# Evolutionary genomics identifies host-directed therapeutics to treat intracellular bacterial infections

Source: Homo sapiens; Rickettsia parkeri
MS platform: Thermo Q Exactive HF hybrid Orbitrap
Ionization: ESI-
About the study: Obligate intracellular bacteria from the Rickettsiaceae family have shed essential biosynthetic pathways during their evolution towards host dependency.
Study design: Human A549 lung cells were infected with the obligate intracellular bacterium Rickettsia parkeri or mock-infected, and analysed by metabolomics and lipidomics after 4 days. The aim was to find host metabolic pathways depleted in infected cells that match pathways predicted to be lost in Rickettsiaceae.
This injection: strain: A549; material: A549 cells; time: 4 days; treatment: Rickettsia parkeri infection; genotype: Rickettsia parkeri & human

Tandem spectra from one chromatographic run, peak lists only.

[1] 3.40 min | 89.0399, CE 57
"Product m/z","int %"
"55.059","21"
"71.014","100"
"87.009","58"

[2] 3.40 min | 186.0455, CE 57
"Product m/z","int %"
"71.014","5"
"99.926","3"
"114.024","82"
"115.021","41"
"139.873","2"
"186.045","100"

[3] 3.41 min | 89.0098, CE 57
"Product m/z","int %"
"71.014","100"
"87.009","69"

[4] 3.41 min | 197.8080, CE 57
"Product m/z","int %"
"160.842","37"
"162.839","100"
"197.808","79"

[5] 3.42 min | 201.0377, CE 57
"Product m/z","int %"
"89.024","100"
"164.836","12"
"166.833","4"
"201.041","14"

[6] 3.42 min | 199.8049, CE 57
"Product m/z","int %"
"99.926","5"
"162.839","100"
"164.836","89"
"199.805","83"

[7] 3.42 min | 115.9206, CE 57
"Product m/z","int %"
"72.045","5"
"95.112","4"
"98.025","8"
"99.926","90"
"115.921","100"

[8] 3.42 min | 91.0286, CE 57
"Product m/z","int %"
"91.029","100"
"91.060","13"

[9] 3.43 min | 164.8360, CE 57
"Product m/z","int %"
"62.031","3"
"89.024","4"
"119.849","3"
"164.836","100"

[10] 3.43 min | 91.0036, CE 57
"Product m/z","int %"
"91.029","100"

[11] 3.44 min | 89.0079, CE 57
"Product m/z","int %"
"71.014","100"
"87.009","66"

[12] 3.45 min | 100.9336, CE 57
"Product m/z","int %"
"51.404","49"
"86.406","55"
"100.933","100"
